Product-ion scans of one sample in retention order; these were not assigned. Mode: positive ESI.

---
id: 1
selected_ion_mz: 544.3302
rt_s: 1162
mz: [104.106, 146.980, 283.259, 339.285, 361.266, 485.257, 544.330]
intensity: [5, 67, 2, 33, 4, 100, 32]

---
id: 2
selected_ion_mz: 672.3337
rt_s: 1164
mz: [325.402, 332.224, 354.309, 387.408, 443.420, 512.349, 531.523, 561.125, 574.673, 587.207, 595.614, 606.635, 611.726, 613.249, 614.669, 617.255, 627.446, 636.208, 653.833, 654.797, 655.509, 663.451]
intensity: [12, 12, 11, 13, 10, 13, 11, 11, 22, 22, 10, 13, 10, 24, 16, 100, 10, 14, 45, 25, 57, 13]

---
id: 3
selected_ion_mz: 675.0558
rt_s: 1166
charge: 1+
mz: [104.106, 184.071, 198.990, 200.986, 239.043, 277.016, 283.015, 331.080, 332.084, 333.078, 389.143, 393.331, 505.087, 506.088, 507.084, 561.146, 562.152, 563.147, 577.322, 618.213, 619.209, 657.038]
intensity: [14, 77, 24, 31, 20, 16, 25, 27, 28, 69, 17, 11, 9, 31, 54, 13, 58, 100, 10, 12, 17, 12]

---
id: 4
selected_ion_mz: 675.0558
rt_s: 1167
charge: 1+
mz: [615.257, 617.340, 618.321, 619.280, 657.049]
intensity: [2, 3, 8, 10, 100]

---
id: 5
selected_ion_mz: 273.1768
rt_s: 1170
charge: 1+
mz: [129.033, 132.035, 135.007, 137.051, 149.049, 161.007, 162.941, 177.062, 185.204, 194.945, 199.091, 214.928, 216.065, 237.094, 243.213, 245.231, 255.200]
intensity: [20, 16, 45, 19, 16, 26, 8, 8, 9, 17, 31, 18, 25, 26, 55, 85, 100]

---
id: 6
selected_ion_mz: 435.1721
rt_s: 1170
mz: [98.983, 183.039, 207.171, 207.972, 208.950, 208.981, 210.947, 212.944, 223.975, 224.976, 228.999, 415.146, 431.140, 433.155, 435.172]
intensity: [28, 4, 3, 3, 3, 3, 9, 3, 11, 100, 7, 2, 5, 23, 72]

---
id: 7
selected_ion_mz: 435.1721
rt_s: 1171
mz: [98.995, 178.202, 183.051, 208.099, 208.985, 210.937, 213.002, 228.927, 320.932, 322.950, 323.941, 324.831, 338.191, 349.828, 372.326, 379.043, 389.314, 415.150, 416.079, 417.333, 431.123, 433.124]
intensity: [3, 4, 5, 5, 5, 9, 3, 31, 32, 100, 8, 43, 3, 2, 3, 35, 5, 6, 3, 18, 3, 41]

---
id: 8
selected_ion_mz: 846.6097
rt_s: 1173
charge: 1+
mz: [284.292, 329.220, 387.363, 554.042, 564.249, 566.240, 571.792, 582.430, 605.608, 659.655, 661.698, 679.621, 759.505, 761.597, 787.528, 789.677, 790.620, 792.972, 814.181, 828.434, 829.121, 829.765]
intensity: [4, 4, 6, 5, 10, 5, 9, 5, 5, 6, 100, 4, 22, 12, 15, 4, 5, 6, 4, 16, 5, 5]

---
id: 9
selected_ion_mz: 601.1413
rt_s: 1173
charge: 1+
mz: [95.084, 133.085, 135.115, 190.004, 219.170, 262.047, 263.048, 273.176, 274.178, 283.257, 285.167, 297.265, 368.242, 388.188, 420.720, 571.416, 601.140]
intensity: [3, 8, 3, 2, 5, 56, 16, 12, 3, 3, 3, 2, 2, 2, 2, 2, 100]

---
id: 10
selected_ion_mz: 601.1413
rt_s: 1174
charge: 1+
mz: [198.956, 201.200, 235.268, 261.985, 263.171, 375.149, 415.298, 442.350, 454.406, 516.190, 527.424, 530.263, 541.340, 542.626, 543.463, 554.342, 559.195, 582.647, 583.563, 584.526, 587.170, 591.992]
intensity: [5, 8, 8, 14, 6, 19, 29, 8, 7, 6, 15, 8, 6, 26, 7, 9, 6, 41, 100, 11, 11, 5]

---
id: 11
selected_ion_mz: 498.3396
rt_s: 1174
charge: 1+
mz: [104.106, 105.109, 124.998, 130.048, 160.058, 184.071, 185.074, 186.075, 315.275, 337.021, 365.016, 385.337, 441.211, 442.213, 480.330]
intensity: [46, 14, 3, 3, 3, 100, 40, 29, 3, 7, 9, 2, 2, 12, 4]

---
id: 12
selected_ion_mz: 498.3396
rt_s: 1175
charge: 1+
mz: [104.036, 184.028, 184.986, 186.060, 438.358, 442.284, 478.383, 480.286, 481.342]
intensity: [3, 12, 5, 4, 2, 9, 4, 100, 4]

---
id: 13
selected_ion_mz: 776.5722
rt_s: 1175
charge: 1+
mz: [104.106, 167.165, 184.071, 185.074, 221.165, 228.163, 232.794, 287.690, 334.938, 495.803, 498.029, 528.059, 566.737, 599.445, 686.097]
intensity: [4, 4, 100, 13, 3, 4, 3, 3, 4, 4, 3, 3, 4, 4, 4]

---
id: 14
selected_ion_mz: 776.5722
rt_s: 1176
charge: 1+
mz: [184.040, 464.399, 497.499, 515.462, 516.356, 524.450, 526.310, 547.513, 591.608, 626.276, 673.199, 679.437, 689.328, 712.464, 718.604, 732.290, 740.925, 757.926, 758.597, 759.650, 767.604, 774.185]
intensity: [30, 17, 16, 22, 25, 13, 27, 14, 100, 17, 12, 17, 21, 24, 14, 18, 13, 24, 50, 36, 29, 14]

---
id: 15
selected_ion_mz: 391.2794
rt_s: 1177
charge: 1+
mz: [149.021, 167.031]
intensity: [100, 8]

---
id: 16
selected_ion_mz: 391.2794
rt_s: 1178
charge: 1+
mz: [113.093, 149.038, 167.026, 250.925, 260.882, 271.706, 279.215, 281.212, 289.072, 307.369, 326.719, 331.223, 332.236, 333.020, 345.293, 347.216, 349.077, 350.318, 359.182, 368.217, 373.237, 374.080]
intensity: [30, 82, 14, 3, 37, 4, 100, 6, 2, 3, 2, 10, 5, 4, 8, 2, 2, 9, 3, 2, 37, 4]

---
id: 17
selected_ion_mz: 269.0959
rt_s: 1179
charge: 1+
mz: [109.135, 155.185, 197.201, 205.148, 209.106, 211.155, 215.172, 223.266, 226.992, 233.165, 237.254, 250.226, 251.268, 252.222]
intensity: [4, 2, 2, 3, 3, 4, 2, 7, 3, 22, 10, 4, 100, 3]

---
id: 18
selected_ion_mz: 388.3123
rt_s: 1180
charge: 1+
mz: [149.119, 193.147, 245.231, 259.094, 269.281, 272.246, 282.056, 284.141, 285.276, 296.072, 303.179, 307.177, 328.358, 332.275, 342.374, 346.275, 347.156, 352.394, 356.180, 360.871, 370.265, 371.302]
intensity: [5, 3, 5, 3, 25, 2, 3, 3, 5, 6, 8, 6, 41, 11, 7, 3, 6, 4, 3, 4, 90, 100]

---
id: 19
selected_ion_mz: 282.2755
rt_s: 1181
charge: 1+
mz: [125.009, 142.093, 147.110, 163.163, 179.989, 184.221, 210.115, 212.150, 222.209, 233.160, 238.202, 241.083, 246.221, 247.285, 252.268, 253.032, 254.951, 264.271, 265.174]
intensity: [4, 3, 3, 10, 4, 5, 5, 7, 3, 3, 4, 5, 3, 40, 84, 2, 4, 63, 100]

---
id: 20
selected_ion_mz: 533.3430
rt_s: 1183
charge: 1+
mz: [193.084, 313.166, 385.891, 390.445, 391.378, 392.288, 395.205, 400.164, 413.262, 431.201, 432.241, 446.717, 473.518, 474.375, 475.431, 487.379, 488.317, 497.424, 515.323, 516.455, 522.295, 524.458]
intensity: [3, 6, 3, 4, 8, 100, 4, 3, 16, 7, 12, 4, 13, 12, 9, 10, 54, 5, 41, 24, 3, 14]

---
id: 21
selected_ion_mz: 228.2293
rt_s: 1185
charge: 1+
mz: [128.146, 152.003, 169.158, 199.173, 210.214, 211.233]
intensity: [91, 15, 17, 12, 100, 74]

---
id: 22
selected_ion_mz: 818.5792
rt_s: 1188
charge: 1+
mz: [257.250, 447.206, 531.511, 588.320, 590.394, 623.544, 633.623, 634.861, 674.497, 728.909, 731.449, 732.272, 740.590, 758.442, 759.650, 760.462, 774.675, 782.558, 800.598, 801.554, 807.202, 809.988]
intensity: [6, 3, 4, 3, 5, 3, 100, 4, 3, 3, 9, 4, 3, 7, 7, 3, 3, 9, 16, 12, 4, 4]

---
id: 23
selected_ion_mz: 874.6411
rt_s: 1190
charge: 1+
mz: [289.050, 442.176, 486.284, 548.181, 549.146, 590.258, 592.318, 646.388, 678.126, 687.477, 689.665, 690.697, 787.499, 788.788, 839.394, 856.578, 857.396]
intensity: [2, 2, 3, 3, 3, 6, 3, 5, 2, 3, 100, 2, 35, 7, 2, 12, 2]

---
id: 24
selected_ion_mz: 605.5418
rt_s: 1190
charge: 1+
mz: [93.069, 95.084, 97.100, 107.084, 109.100, 111.115, 121.100, 123.115, 125.131, 135.115, 137.130, 149.130, 151.146, 153.125, 163.146, 165.162, 247.238, 265.003, 265.249, 267.265, 443.245, 605.542]
intensity: [11, 66, 34, 8, 46, 20, 32, 24, 4, 31, 9, 15, 9, 4, 6, 4, 13, 5, 28, 8, 4, 100]

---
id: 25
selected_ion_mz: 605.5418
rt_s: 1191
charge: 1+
mz: [149.113, 165.067, 265.197, 267.281, 273.162, 316.162, 321.263, 323.138, 442.329, 509.410, 520.328, 521.353, 543.325, 545.376, 546.565, 547.344, 549.286, 559.322, 561.167, 570.427, 587.376, 588.393]
intensity: [14, 14, 87, 21, 15, 14, 18, 12, 42, 11, 14, 12, 11, 45, 10, 31, 11, 14, 10, 23, 100, 73]

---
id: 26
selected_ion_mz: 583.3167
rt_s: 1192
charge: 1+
mz: [95.085, 97.100, 98.983, 109.100, 155.008, 183.001, 216.987, 219.171, 223.108, 273.178, 290.959, 298.743, 302.754, 310.309, 313.106, 341.301, 342.220, 386.228, 428.475, 450.350, 471.122]
intensity: [6, 6, 12, 4, 100, 3, 4, 17, 4, 12, 3, 4, 4, 3, 3, 54, 4, 4, 4, 4, 5]

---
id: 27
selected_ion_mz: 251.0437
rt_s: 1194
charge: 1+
mz: [109.039, 113.133, 117.039, 121.136, 123.111, 127.099, 137.050, 149.187, 153.119, 175.000, 177.110, 187.179, 193.165, 195.217, 204.104, 205.176, 209.190, 215.202, 223.137, 232.191, 233.215, 234.157]
intensity: [3, 7, 17, 6, 11, 5, 3, 9, 9, 47, 8, 10, 16, 3, 3, 6, 12, 10, 8, 4, 100, 8]

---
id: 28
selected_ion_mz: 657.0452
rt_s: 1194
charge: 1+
mz: [90.042, 101.054, 109.099, 118.010, 166.981, 179.092, 334.963, 372.979, 390.988, 408.795, 435.160, 509.244, 657.043]
intensity: [4, 4, 7, 4, 5, 4, 12, 11, 77, 4, 5, 5, 100]

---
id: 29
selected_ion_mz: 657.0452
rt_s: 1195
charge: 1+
mz: [284.181, 341.361, 372.950, 391.046, 427.428, 429.104, 489.490, 510.536, 541.359, 545.584, 596.416, 597.234, 599.372, 600.339, 601.342, 612.102, 614.274, 621.400, 638.473, 639.329, 645.172, 647.460]
intensity: [8, 9, 19, 100, 10, 15, 8, 13, 11, 8, 11, 56, 13, 23, 10, 16, 8, 14, 58, 68, 18, 16]

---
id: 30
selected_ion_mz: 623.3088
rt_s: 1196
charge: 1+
mz: [283.002, 381.367, 443.280, 605.435]
intensity: [9, 3, 100, 13]

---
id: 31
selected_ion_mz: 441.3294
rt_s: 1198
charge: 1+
mz: [111.033, 125.076, 129.118, 185.060, 199.139, 213.100, 225.183, 239.234, 269.200, 273.130, 283.302, 287.244, 315.241, 381.212, 382.421, 383.372, 398.475, 399.272, 409.068, 423.302, 424.269, 432.725]
intensity: [17, 8, 14, 47, 11, 27, 20, 11, 31, 16, 22, 7, 12, 13, 7, 9, 8, 8, 11, 100, 24, 8]

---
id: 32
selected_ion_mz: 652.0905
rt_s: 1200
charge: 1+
mz: [115.074, 125.058, 143.068, 171.063, 184.071, 264.080, 351.137, 403.822, 414.195, 547.047, 578.213]
intensity: [45, 3, 100, 23, 9, 2, 3, 3, 2, 7, 3]

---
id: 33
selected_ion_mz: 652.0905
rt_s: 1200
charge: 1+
mz: [170.953, 633.293, 635.005]
intensity: [11, 2, 100]

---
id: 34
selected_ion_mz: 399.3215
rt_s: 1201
mz: [109.074, 189.119, 199.099, 203.200, 227.092, 255.261, 257.232, 269.194, 271.215, 273.166, 295.217, 296.224, 297.282, 299.165, 311.216, 325.217, 339.245, 343.236, 353.390, 363.337, 371.340, 381.293]
intensity: [3, 3, 7, 3, 3, 7, 4, 7, 11, 3, 7, 3, 3, 60, 4, 3, 3, 5, 5, 13, 4, 100]

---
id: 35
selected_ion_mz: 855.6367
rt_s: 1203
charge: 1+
mz: [439.275, 517.185, 599.501, 603.526, 623.460, 627.383, 644.525, 670.558, 724.859, 732.535, 735.220, 768.642, 769.505, 782.320, 791.352, 796.667, 811.141, 812.444, 813.389, 816.515, 837.394, 838.626]
intensity: [79, 26, 35, 31, 35, 73, 26, 39, 29, 31, 26, 100, 87, 34, 28, 31, 46, 28, 30, 40, 86, 76]

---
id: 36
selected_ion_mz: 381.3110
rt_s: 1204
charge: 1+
mz: [149.121, 161.116, 173.147, 187.083, 199.150, 213.153, 217.038, 227.148, 229.073, 233.183, 245.136, 251.220, 255.161, 259.231, 269.137, 271.162, 311.075, 321.177, 323.260, 325.178, 353.227, 363.247]
intensity: [8, 9, 24, 9, 10, 11, 7, 12, 7, 11, 24, 11, 34, 9, 64, 15, 10, 8, 12, 25, 10, 100]

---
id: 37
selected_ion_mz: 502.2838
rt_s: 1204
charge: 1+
mz: [95.084, 109.100, 120.965, 121.100, 135.115, 145.996, 149.130, 164.006, 195.000, 247.239, 265.249, 339.285, 361.267, 459.242]
intensity: [3, 2, 53, 3, 3, 3, 2, 35, 5, 2, 3, 100, 6, 18]

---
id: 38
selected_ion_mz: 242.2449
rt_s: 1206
mz: [136.182, 158.103, 170.001, 182.211, 184.059, 186.049, 192.173, 196.212, 199.105, 202.241, 206.102, 207.246, 212.191, 214.009, 224.178, 225.193]
intensity: [3, 12, 9, 21, 7, 9, 4, 9, 12, 6, 22, 11, 5, 8, 100, 66]

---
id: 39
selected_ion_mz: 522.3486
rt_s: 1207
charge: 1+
mz: [104.106, 184.071, 258.106, 339.284, 504.338, 522.348]
intensity: [39, 100, 2, 3, 8, 14]

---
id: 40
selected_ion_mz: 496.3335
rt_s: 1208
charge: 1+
mz: [104.106, 184.071, 258.107, 267.159, 268.163, 285.170, 286.173, 313.269, 478.322, 496.331]
intensity: [51, 100, 3, 12, 12, 14, 14, 3, 8, 20]

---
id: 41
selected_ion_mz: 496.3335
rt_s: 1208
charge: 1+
mz: [104.039, 184.061, 267.115, 268.129, 451.345, 478.293, 479.332]
intensity: [6, 25, 21, 23, 2, 100, 7]

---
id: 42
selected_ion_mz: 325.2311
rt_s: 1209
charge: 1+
mz: [133.068, 181.042, 197.199, 205.090, 210.940, 219.165, 221.115, 231.219, 237.228, 247.189, 251.216, 255.308, 259.253, 264.949, 266.160, 267.172, 269.210, 279.292, 283.127, 289.200, 307.198, 308.246]
intensity: [3, 4, 9, 33, 4, 4, 7, 4, 6, 11, 8, 7, 9, 22, 5, 28, 8, 4, 6, 4, 100, 8]

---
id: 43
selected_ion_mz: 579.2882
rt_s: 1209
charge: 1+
mz: [117.008, 147.019, 147.115, 160.912, 162.911, 163.013, 217.015, 279.015, 279.110, 297.025, 309.025, 327.035, 387.189, 391.006, 409.111, 433.148, 441.348, 465.173, 467.036, 519.298, 520.301, 523.098]
intensity: [17, 6, 30, 6, 35, 10, 6, 13, 7, 7, 14, 14, 8, 72, 17, 14, 100, 12, 7, 52, 22, 21]

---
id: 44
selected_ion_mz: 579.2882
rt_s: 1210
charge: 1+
mz: [162.920, 335.239, 351.158, 385.197, 391.082, 409.157, 439.341, 441.427, 465.163, 467.032, 519.380, 520.300, 521.294, 523.175, 524.157, 547.299, 549.261, 560.687, 561.373, 562.422, 570.029, 571.172]
intensity: [3, 3, 2, 2, 14, 7, 4, 23, 100, 9, 24, 8, 16, 30, 3, 3, 14, 2, 15, 4, 3, 3]

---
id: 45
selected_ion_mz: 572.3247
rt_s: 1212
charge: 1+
mz: [133.084, 146.980, 184.071, 215.125, 283.259, 367.280, 389.261, 445.266, 467.247, 504.337, 513.251, 526.320, 572.322]
intensity: [4, 100, 9, 3, 4, 31, 9, 4, 21, 4, 27, 3, 9]

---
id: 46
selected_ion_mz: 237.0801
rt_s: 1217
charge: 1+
mz: [116.967, 134.977, 152.987, 195.033, 237.084]
intensity: [79, 10, 3, 100, 5]

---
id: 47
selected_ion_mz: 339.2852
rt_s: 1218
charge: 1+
mz: [91.053, 93.069, 95.084, 97.063, 97.100, 107.084, 109.100, 111.079, 111.115, 121.100, 123.115, 125.094, 135.115, 137.131, 139.110, 149.130, 153.125, 163.146, 177.161, 247.239, 265.249, 339.284]
intensity: [7, 18, 55, 7, 38, 21, 38, 9, 18, 49, 16, 6, 37, 8, 10, 20, 6, 9, 5, 6, 7, 100]

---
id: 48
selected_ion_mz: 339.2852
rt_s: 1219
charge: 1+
mz: [109.061, 111.138, 123.094, 137.118, 165.125, 205.192, 209.243, 219.167, 251.195, 255.124, 265.313, 268.129, 279.240, 280.099, 281.297, 283.274, 293.214, 296.042, 297.184, 303.366, 321.265, 322.185]
intensity: [5, 4, 6, 5, 6, 16, 6, 4, 3, 7, 32, 3, 16, 6, 12, 7, 21, 4, 3, 16, 100, 12]

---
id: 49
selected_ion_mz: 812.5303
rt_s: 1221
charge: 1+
mz: [207.980, 454.340, 456.268, 544.624, 584.422, 591.636, 602.579, 605.667, 627.587, 629.630, 645.650, 714.665, 720.539, 725.649, 726.819, 727.520, 732.698, 752.295, 753.447, 754.758, 794.338, 795.584]
intensity: [67, 7, 2, 2, 5, 2, 3, 100, 57, 4, 5, 45, 3, 90, 8, 3, 4, 6, 5, 2, 10, 7]

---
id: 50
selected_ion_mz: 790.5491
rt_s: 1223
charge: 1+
mz: [184.039, 352.388, 424.050, 458.270, 524.359, 562.201, 591.640, 605.540, 606.152, 670.132, 716.771, 731.757, 732.442, 772.930, 773.745, 786.268]
intensity: [5, 2, 3, 3, 2, 4, 3, 100, 5, 2, 3, 2, 3, 4, 12, 2]

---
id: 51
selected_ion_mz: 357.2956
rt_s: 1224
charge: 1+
mz: [91.053, 105.033, 109.100, 115.037, 127.052, 133.048, 203.766, 227.922, 237.918, 257.213, 267.964, 271.753, 282.274, 287.000, 298.842, 308.902, 316.854, 317.853, 326.849, 339.009, 339.229]
intensity: [3, 4, 2, 63, 2, 4, 2, 11, 4, 2, 29, 2, 4, 5, 4, 2, 100, 3, 22, 3, 5]

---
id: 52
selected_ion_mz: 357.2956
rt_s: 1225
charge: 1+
mz: [113.088, 115.002, 132.952, 217.112, 227.158, 237.125, 245.139, 301.075, 311.162, 325.175, 329.284, 339.183, 340.144, 341.180, 348.693]
intensity: [12, 35, 20, 3, 22, 2, 100, 2, 3, 2, 2, 20, 3, 2, 3]

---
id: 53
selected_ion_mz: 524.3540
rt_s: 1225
mz: [104.106, 105.109, 124.998, 167.977, 184.071, 185.074, 185.988, 186.075, 463.214, 481.224, 506.344, 524.354]
intensity: [31, 10, 2, 4, 100, 24, 3, 17, 5, 2, 7, 8]

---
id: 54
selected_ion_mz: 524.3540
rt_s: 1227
mz: [184.041, 185.020, 186.080, 331.196, 339.292, 463.302, 464.225, 473.338, 504.413, 506.370, 507.449]
intensity: [23, 5, 4, 6, 5, 4, 3, 8, 3, 100, 22]

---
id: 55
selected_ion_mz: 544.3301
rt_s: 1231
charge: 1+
mz: [104.106, 146.980, 339.284, 485.257, 544.328]
intensity: [50, 13, 7, 100, 7]

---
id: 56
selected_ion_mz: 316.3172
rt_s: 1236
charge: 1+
mz: [106.059, 117.079, 118.082, 176.087, 182.046, 187.209, 193.078, 194.121, 198.131, 230.959, 232.045, 252.172, 253.198, 256.115, 257.218, 270.145, 271.239, 272.074, 274.268, 284.198, 298.222, 299.324]
intensity: [14, 41, 41, 9, 6, 12, 8, 14, 6, 7, 8, 6, 9, 10, 6, 19, 18, 10, 12, 8, 100, 65]

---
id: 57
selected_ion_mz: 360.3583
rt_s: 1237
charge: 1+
mz: [91.053, 119.084, 136.110, 240.265, 242.281, 360.358]
intensity: [2, 78, 4, 33, 2, 100]

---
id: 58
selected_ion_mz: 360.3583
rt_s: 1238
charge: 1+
mz: [117.079, 119.097, 136.142, 240.200, 242.230, 342.311, 343.235]
intensity: [3, 33, 3, 100, 9, 6, 3]

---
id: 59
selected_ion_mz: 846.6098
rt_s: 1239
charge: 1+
mz: [517.943, 547.261, 562.178, 564.307, 659.771, 661.597, 742.754, 759.581, 828.775, 829.540]
intensity: [3, 2, 2, 7, 3, 100, 2, 14, 4, 3]

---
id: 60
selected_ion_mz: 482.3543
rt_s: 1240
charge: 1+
mz: [104.106, 124.998, 133.084, 184.071, 283.171, 482.353]
intensity: [100, 5, 8, 23, 2, 29]

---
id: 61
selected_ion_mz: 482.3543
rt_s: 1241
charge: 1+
mz: [104.011, 270.215, 283.110, 339.372, 341.287, 422.262, 426.199, 439.387, 447.467, 464.244, 465.323, 473.929]
intensity: [32, 2, 32, 2, 9, 4, 2, 2, 2, 31, 100, 4]

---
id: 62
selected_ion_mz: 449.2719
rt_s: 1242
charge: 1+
mz: [91.053, 97.003, 115.053, 116.966, 117.008, 117.068, 147.019, 149.034, 165.029, 175.013, 179.045, 193.098, 224.974, 243.015, 255.134, 260.990, 275.019, 318.853, 337.018, 358.893, 404.307, 409.779]
intensity: [35, 4, 6, 4, 49, 100, 22, 7, 12, 6, 5, 15, 8, 9, 42, 4, 8, 5, 4, 4, 4, 5]

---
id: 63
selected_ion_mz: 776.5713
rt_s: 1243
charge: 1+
mz: [106.890, 116.019, 184.070, 185.073, 186.075, 276.327, 292.709, 294.346, 312.003, 317.211, 323.015, 330.013, 399.074, 433.112, 508.288, 539.532, 755.879]
intensity: [4, 4, 100, 8, 6, 4, 4, 4, 16, 3, 4, 15, 10, 17, 4, 4, 4]

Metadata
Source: Homo sapiens
MS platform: LTQ Orbitrap Velos
Time: 48 h
Extract: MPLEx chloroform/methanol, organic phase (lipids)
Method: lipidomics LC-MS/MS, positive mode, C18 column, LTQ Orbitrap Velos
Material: cultured lung cells, lipid extract
Strain: Calu-3
Treatment: mock infection
Title: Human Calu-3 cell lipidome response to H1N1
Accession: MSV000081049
